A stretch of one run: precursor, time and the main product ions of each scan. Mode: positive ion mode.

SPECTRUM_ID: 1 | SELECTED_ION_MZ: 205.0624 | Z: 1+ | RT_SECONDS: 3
m/z  RA
55.019  65
111.021  8
133.041  3
149.036  6
159.057  6
187.052  55
205.062  100

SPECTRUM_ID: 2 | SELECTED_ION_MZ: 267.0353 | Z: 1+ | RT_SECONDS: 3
m/z  RA
73.047  98
91.058  100
211.027  7
225.042  5
227.022  10
229.001  39
247.012  7
251.004  9
252.983  27
265.020  20
267.034  20

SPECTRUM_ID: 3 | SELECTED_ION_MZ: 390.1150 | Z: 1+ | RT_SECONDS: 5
m/z  RA
266.999  7
269.015  7
283.030  100
285.012  5
285.046  62
301.041  8

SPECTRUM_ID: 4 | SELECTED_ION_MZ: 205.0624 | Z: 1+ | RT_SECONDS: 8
m/z  RA
55.019  69
111.021  8
133.041  4
149.036  5
159.057  7
187.052  57
205.062  100

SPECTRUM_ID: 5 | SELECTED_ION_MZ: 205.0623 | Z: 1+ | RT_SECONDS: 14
m/z  RA
55.019  69
111.021  8
133.041  3
149.036  6
159.057  7
187.052  57
205.062  100

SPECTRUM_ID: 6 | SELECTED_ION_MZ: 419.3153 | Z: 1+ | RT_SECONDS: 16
m/z  RA
57.071  56
59.990  6
69.048  6
71.086  100
85.102  44
149.023  71

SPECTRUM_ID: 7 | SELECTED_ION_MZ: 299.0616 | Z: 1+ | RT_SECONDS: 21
m/z  RA
73.047  5
219.849  9
266.999  4
281.051  5
283.030  18
299.062  100

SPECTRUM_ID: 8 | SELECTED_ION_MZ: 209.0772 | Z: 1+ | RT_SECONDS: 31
m/z  RA
84.960  17
92.950  7
140.055  5
158.066  50
168.050  5
176.077  31
186.061  100
204.072  21
209.078  4

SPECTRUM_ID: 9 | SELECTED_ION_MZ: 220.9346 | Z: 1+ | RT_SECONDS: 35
m/z  RA
73.047  25
90.977  100
91.058  39

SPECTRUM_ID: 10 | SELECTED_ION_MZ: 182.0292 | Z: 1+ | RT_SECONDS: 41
m/z  RA
80.946  6
116.966  15
130.982  22
144.998  15
156.997  8
159.013  100

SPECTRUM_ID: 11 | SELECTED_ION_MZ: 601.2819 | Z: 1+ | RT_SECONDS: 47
m/z  RA
54.027  5
74.097  100
223.809  13
259.169  11
280.802  6
456.762  7
488.751  6

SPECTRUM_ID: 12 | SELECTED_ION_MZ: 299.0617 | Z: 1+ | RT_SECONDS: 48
m/z  RA
91.057  5
221.043  5
283.030  17
285.028  10
299.062  100

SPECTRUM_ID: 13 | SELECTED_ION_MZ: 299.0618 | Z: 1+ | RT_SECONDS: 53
m/z  RA
224.077  10
283.032  25
285.028  8
299.062  100

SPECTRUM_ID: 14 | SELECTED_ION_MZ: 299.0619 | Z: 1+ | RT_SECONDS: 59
m/z  RA
91.058  5
267.001  7
283.030  17
299.062  100

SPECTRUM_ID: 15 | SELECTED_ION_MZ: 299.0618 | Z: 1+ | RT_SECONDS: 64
m/z  RA
66.949  5
73.081  6
80.998  5
127.121  6
138.047  6
266.998  8
283.029  23
285.028  7
299.062  100

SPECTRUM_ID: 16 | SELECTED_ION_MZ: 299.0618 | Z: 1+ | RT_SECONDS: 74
m/z  RA
72.987  4
113.137  4
170.804  4
219.853  13
266.999  8
279.090  5
281.052  9
283.029  21
285.027  9
299.062  100

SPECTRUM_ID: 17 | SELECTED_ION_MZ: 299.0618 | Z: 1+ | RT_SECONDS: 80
m/z  RA
75.889  4
91.058  7
108.935  4
159.073  5
219.870  13
281.050  7
283.029  25
299.062  100

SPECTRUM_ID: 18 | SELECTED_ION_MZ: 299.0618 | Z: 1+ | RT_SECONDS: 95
m/z  RA
60.092  5
73.047  5
122.071  6
283.030  20
299.062  100

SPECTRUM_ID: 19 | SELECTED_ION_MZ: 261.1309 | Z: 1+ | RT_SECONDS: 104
m/z  RA
86.097  5
152.995  4
179.847  4
185.825  4
194.940  9
212.952  14
220.781  12
227.286  4
261.130  100

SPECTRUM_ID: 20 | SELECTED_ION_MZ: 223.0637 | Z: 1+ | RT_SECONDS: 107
m/z  RA
54.898  12
73.048  17
91.058  20
94.949  11
166.074  100
205.063  42
207.034  15
209.011  18
223.063  57

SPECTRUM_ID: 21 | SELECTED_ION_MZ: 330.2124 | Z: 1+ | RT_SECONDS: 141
m/z  RA
74.097  7
87.045  100
89.060  10
175.096  9

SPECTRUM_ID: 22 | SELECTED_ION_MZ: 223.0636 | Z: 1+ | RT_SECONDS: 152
m/z  RA
55.019  13
59.050  14
73.048  14
89.060  100
91.058  15
140.108  11
163.075  11
205.063  40
223.062  28

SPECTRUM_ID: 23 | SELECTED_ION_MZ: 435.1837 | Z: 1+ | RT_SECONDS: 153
m/z  RA
51.330  4
54.190  4
93.208  4
97.717  5
151.725  6
198.553  5
213.277  5
221.354  11
287.111  10
361.146  23
435.183  100

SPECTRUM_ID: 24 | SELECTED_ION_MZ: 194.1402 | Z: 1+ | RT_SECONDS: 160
m/z  RA
58.066  4
82.051  2
115.141  1
135.044  15
149.060  2
152.118  3
176.107  2
194.140  100

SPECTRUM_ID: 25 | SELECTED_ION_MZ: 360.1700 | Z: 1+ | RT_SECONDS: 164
m/z  RA
57.070  7
74.097  100
97.005  5
99.081  5
177.068  83
218.114  15
287.081  53

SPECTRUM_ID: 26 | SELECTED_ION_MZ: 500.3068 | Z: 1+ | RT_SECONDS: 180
m/z  RA
57.071  10
74.097  100
217.991  14
218.017  5
303.326  6

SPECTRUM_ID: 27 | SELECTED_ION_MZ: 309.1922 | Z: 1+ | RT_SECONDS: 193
m/z  RA
57.071  11
74.097  100
221.059  11

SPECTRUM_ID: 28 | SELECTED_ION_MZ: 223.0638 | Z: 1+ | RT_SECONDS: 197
m/z  RA
91.058  83
93.055  43
93.070  61
107.049  74
107.086  42
108.053  79
121.065  86
121.101  51
135.080  51
139.033  44
181.043  47
205.062  100
205.122  49
223.060  71

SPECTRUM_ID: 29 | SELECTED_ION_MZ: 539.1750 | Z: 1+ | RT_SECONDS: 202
m/z  RA
70.889  5
217.171  36
303.330  11
419.224  18
539.174  100

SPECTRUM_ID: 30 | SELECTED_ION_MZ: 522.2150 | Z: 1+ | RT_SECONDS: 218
m/z  RA
74.097  24
97.005  6
177.067  100
273.065  7
449.125  18

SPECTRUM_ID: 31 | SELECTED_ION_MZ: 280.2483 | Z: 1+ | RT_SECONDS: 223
m/z  RA
57.070  12
65.084  4
74.097  100
83.049  15
104.880  4
180.033  8
181.075  10
198.045  10
199.086  5

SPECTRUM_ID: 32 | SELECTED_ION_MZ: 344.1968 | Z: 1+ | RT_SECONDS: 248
m/z  RA
57.071  10
74.097  100
180.081  32
182.096  5
210.091  32
253.097  18
254.081  34

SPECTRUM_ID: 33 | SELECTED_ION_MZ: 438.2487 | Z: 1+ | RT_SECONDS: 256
m/z  RA
57.070  5
68.087  4
74.097  100
109.008  5
128.010  4
176.810  5
217.200  22
217.226  11
276.799  5
291.033  5
303.316  8
303.349  8

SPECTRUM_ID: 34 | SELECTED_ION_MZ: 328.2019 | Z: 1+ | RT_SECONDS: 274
m/z  RA
57.070  6
74.097  64
192.081  9
194.096  76
237.102  100

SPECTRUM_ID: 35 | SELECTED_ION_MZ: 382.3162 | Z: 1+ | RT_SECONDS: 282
m/z  RA
57.070  10
59.050  26
74.097  100
89.035  5
89.060  4
115.076  4
117.091  8
219.006  19

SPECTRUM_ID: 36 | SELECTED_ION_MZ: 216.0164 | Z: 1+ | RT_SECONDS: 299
m/z  RA
165.012  19
166.020  37
216.016  100

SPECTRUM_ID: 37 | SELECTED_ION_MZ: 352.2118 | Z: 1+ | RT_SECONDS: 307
m/z  RA
74.097  34
180.081  8
206.084  5
207.092  100
235.097  17

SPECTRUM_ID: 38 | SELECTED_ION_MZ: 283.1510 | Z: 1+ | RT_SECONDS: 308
m/z  RA
177.088  29
180.081  11
197.083  10
208.076  17
225.078  48
238.086  57
239.093  12
240.102  100
268.976  10

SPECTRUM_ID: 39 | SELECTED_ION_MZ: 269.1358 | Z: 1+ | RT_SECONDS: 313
m/z  RA
93.070  7
112.999  6
121.101  8
125.059  8
177.088  12
185.132  7
195.118  8
197.114  7
223.112  9
269.134  100

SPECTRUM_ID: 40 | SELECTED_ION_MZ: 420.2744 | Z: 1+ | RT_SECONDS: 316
m/z  RA
57.071  18
71.086  14
74.097  100
91.124  5
100.954  6
109.847  5
149.024  12
219.832  19
227.138  6
329.353  7

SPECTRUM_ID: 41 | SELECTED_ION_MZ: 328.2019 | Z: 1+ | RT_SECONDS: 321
m/z  RA
57.071  14
74.097  100
180.081  11
194.096  28
217.990  13
238.087  15
255.112  12
256.097  14
303.332  5

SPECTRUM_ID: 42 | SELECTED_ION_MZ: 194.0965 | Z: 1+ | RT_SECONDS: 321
m/z  RA
58.066  9
135.044  26
138.127  2
149.060  4
170.973  3
194.096  100

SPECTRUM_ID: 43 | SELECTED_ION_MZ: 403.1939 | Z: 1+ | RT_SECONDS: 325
m/z  RA
74.097  4
273.166  12
331.172  100
345.187  8

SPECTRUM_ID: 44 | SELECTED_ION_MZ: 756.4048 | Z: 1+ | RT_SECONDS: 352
m/z  RA
59.050  6
73.065  5
89.060  23
123.011  100
133.086  5
141.022  8
167.037  11
211.064  4

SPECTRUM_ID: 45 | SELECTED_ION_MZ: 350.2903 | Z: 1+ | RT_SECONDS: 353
m/z  RA
57.071  11
74.097  100
75.051  7
164.013  6
218.237  32
303.312  7
303.349  9
304.200  7

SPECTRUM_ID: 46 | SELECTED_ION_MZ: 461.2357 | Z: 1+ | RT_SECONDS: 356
m/z  RA
74.097  7
331.210  20
389.214  100
403.229  7
461.232  59

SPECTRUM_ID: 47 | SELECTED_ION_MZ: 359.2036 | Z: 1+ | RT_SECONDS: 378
m/z  RA
83.050  4
93.071  5
122.096  6
177.089  100
207.099  19
217.209  23
267.136  4
295.166  4
303.323  5
341.172  15

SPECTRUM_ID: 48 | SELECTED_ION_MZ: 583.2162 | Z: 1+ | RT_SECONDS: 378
m/z  RA
74.097  5
105.027  4
107.116  4
124.059  4
303.349  5
420.322  4
583.216  100

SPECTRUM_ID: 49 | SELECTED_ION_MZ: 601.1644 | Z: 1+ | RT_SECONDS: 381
m/z  RA
74.097  4
458.128  6
472.146  15
473.152  15
499.094  10
504.133  25
513.112  12
528.134  59
529.144  7
540.132  6
542.149  5
555.158  5
573.168  8
601.163  100

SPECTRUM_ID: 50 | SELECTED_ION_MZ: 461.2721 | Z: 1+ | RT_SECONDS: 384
m/z  RA
74.097  9
111.951  4
199.087  31
200.089  21
241.061  4
283.126  7
319.308  4
331.208  23
374.174  5
389.209  52
389.250  100
403.228  4
417.190  9
461.267  67

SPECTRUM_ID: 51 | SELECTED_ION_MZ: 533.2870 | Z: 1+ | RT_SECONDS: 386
m/z  RA
74.097  38
199.087  9
460.198  39
461.182  100

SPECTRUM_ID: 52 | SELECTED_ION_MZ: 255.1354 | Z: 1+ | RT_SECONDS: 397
m/z  RA
98.985  21
104.050  9
143.010  11
147.055  100
217.021  10

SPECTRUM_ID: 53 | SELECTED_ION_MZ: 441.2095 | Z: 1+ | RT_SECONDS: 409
m/z  RA
74.097  12
80.911  7
113.024  5
145.102  6
199.112  6
364.097  7
441.211  100

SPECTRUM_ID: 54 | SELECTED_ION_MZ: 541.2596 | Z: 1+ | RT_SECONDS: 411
m/z  RA
74.097  8
141.002  5
217.080  34
256.716  6
303.333  8
422.914  4
469.238  100
476.987  5
483.253  14
541.258  71

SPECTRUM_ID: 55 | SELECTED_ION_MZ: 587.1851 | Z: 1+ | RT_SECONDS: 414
m/z  RA
74.097  7
84.876  5
95.085  6
303.324  10
485.117  10
486.158  25
499.131  23
587.181  100

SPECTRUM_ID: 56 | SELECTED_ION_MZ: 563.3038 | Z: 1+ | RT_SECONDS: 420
m/z  RA
73.980  4
74.097  9
292.200  5
303.318  10
371.201  7
447.290  7
505.301  30
563.300  100

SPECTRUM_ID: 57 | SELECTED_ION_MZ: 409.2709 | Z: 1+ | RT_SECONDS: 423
m/z  RA
57.071  10
74.097  100
207.091  14
235.098  9

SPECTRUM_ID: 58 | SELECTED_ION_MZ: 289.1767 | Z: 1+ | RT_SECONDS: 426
m/z  RA
95.086  10
105.070  8
107.086  9
109.102  7
133.102  7
143.086  7
149.096  7
161.096  8
187.111  9
225.165  7
243.139  7
243.173  8
271.167  17
289.178  100

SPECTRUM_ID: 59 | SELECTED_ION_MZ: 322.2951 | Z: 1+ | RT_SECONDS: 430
m/z  RA
57.070  12
74.097  100
299.061  13
303.339  4

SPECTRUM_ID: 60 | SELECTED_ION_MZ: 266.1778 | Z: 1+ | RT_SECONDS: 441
m/z  RA
182.096  23
183.104  30
209.105  24
210.128  69
218.086  10
223.123  14
224.131  100
251.155  8
266.178  12

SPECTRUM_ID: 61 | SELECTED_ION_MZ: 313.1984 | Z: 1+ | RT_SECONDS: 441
m/z  RA
76.014  4
81.070  5
95.086  6
133.100  5
143.084  5
169.101  5
180.005  11
198.016  8
211.111  14
267.174  8
285.183  5
295.168  11
298.046  5
313.200  100

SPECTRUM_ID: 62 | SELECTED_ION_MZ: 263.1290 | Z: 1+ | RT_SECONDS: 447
m/z  RA
165.070  61
167.085  17
178.078  32
190.065  14
191.072  15
192.081  28
193.089  45
194.096  77
208.113  12
210.091  100
218.097  13
220.100  12
234.115  12
235.123  14

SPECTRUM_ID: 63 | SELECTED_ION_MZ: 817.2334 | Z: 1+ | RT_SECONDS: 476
m/z  RA
218.834  14
218.859  10
222.936  7
565.184  6
697.280  26
817.232  100

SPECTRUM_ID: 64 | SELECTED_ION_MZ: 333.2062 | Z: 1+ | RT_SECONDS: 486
m/z  RA
69.070  8
81.070  8
93.070  9
95.086  8
105.070  8
109.101  8
133.101  10
145.102  8
149.096  9
221.033  9
269.190  9
287.200  11
315.194  11
333.204  100

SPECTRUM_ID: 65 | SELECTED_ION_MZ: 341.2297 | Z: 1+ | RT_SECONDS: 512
m/z  RA
63.959  4
83.086  4
89.060  6
91.055  14
95.086  6
117.070  9
157.101  5
213.089  5
303.335  5
323.201  5
341.231  100

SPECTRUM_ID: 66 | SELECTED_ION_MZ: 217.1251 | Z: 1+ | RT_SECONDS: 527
m/z  RA
57.071  31
58.074  15
71.086  24
72.090  19
80.948  4
103.997  100
105.000  34
119.086  5
217.125  44

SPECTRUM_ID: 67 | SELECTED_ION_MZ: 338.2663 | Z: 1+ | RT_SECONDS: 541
m/z  RA
74.097  10
115.910  6
129.052  6
243.929  5
303.325  15
338.271  100

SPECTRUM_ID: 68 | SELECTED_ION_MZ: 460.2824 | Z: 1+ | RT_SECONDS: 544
m/z  RA
57.071  11
74.097  100
175.016  5
217.773  7
331.130  11

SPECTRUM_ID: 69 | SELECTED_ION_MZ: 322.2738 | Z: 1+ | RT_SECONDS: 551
m/z  RA
57.070  8
57.961  5
69.884  6
74.097  100
144.928  5
222.787  12
242.011  6
299.061  11
310.039  6

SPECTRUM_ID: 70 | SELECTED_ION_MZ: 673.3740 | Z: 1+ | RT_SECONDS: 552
m/z  RA
59.050  24
115.076  5
117.091  4
177.088  100
207.099  71
253.141  4
283.151  21

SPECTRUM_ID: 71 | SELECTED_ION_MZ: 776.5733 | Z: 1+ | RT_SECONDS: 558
m/z  RA
57.034  9
59.050  100
117.091  21
175.133  5
217.127  11

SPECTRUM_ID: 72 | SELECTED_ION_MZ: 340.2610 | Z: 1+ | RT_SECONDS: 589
m/z  RA
57.071  11
74.097  100
98.985  47
220.108  7

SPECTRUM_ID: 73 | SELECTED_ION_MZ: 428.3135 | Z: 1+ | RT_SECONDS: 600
m/z  RA
55.055  6
57.071  26
59.050  14
74.097  100
76.988  5
83.086  7
101.097  9
126.112  6
199.073  19
233.050  7
303.315  9

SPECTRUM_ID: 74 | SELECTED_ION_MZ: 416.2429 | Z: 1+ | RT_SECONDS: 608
m/z  RA
57.071  12
74.097  100

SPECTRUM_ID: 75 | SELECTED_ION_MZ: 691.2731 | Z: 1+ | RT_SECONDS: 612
m/z  RA
58.921  3
167.982  5
211.001  11
299.055  11
691.275  100

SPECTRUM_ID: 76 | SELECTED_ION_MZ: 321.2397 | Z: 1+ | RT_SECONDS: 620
m/z  RA
95.086  8
107.086  8
109.958  5
145.102  5
149.132  6
184.889  35
263.197  9
271.244  5
303.315  10
321.237  100

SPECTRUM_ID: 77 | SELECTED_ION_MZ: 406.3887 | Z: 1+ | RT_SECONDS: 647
m/z  RA
57.071  15
74.097  100

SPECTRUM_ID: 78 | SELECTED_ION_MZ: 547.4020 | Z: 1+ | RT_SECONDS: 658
m/z  RA
57.071  15
74.097  100
77.057  5
227.932  4
306.125  12
362.188  18
418.250  13

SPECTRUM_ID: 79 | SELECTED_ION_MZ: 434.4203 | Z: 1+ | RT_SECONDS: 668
m/z  RA
51.014  5
57.071  13
74.097  100
79.949  6
333.876  6

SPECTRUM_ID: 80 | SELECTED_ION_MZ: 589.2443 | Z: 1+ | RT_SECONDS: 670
m/z  RA
74.097  9
79.100  6
87.044  5
193.779  6
325.961  6
435.486  6
457.239  17
483.226  7
485.234  15
486.240  8
513.225  21
529.221  14
545.254  18
589.244  100

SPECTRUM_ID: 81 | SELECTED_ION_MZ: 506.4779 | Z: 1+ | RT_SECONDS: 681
m/z  RA
57.070  10
74.097  100
99.982  4
199.927  4
301.179  4
303.334  9
433.395  4

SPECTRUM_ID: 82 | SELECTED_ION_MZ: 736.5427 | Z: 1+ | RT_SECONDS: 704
m/z  RA
57.070  11
74.097  100
218.165  8
218.191  10
303.322  5
439.203  6
443.323  4
495.264  10

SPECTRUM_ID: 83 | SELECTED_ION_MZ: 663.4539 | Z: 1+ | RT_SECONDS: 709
m/z  RA
57.071  24
186.825  6
236.954  6
327.078  27
349.245  6
383.141  38
439.206  43
495.195  9
495.268  100
551.326  52
607.390  12

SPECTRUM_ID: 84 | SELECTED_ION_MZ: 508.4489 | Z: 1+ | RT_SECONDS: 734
m/z  RA
57.071  16
71.086  16
74.097  59
98.985  100
129.987  7

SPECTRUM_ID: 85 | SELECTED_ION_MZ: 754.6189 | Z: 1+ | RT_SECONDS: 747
m/z  RA
57.071  19
74.097  100
89.060  7
123.011  16
656.964  4

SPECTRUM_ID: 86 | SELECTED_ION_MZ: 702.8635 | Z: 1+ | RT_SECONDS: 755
m/z  RA
64.010  5
90.977  75
140.847  5
158.964  68
186.101  5
226.951  100
303.306  7
303.341  14
353.220  5
463.650  6
540.439  5
649.480  5

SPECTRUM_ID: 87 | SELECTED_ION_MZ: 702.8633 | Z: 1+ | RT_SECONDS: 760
m/z  RA
59.050  5
61.938  4
90.977  77
158.964  70
226.951  100
303.319  14
330.093  5

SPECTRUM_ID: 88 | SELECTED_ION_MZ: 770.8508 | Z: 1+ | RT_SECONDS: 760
m/z  RA
90.977  65
158.964  54
226.928  7
226.952  100
294.939  6
362.925  14

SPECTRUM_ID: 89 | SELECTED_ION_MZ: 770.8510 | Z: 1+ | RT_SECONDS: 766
m/z  RA
56.980  5
75.968  4
90.977  68
158.964  75
173.825  5
176.020  5
226.928  6
226.952  100
303.328  14
362.926  12
461.906  5
628.806  5

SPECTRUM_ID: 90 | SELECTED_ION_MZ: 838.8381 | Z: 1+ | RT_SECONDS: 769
m/z  RA
90.977  43
158.964  53
177.931  6
226.951  100
303.343  15
362.924  17

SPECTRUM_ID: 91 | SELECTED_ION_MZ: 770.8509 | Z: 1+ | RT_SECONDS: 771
m/z  RA
90.977  68
158.964  62
181.818  4
202.199  4
226.951  100
362.924  10
467.461  5
613.838  4

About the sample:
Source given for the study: environmental samples
MS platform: Q Exactive HF
Preparation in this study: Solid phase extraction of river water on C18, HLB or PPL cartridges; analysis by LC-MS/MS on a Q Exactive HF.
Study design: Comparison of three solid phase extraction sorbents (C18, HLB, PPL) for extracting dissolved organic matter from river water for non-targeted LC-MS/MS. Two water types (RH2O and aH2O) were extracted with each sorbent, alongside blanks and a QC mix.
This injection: material: river water dissolved organic matter; extract: C18 solid phase extraction
Study: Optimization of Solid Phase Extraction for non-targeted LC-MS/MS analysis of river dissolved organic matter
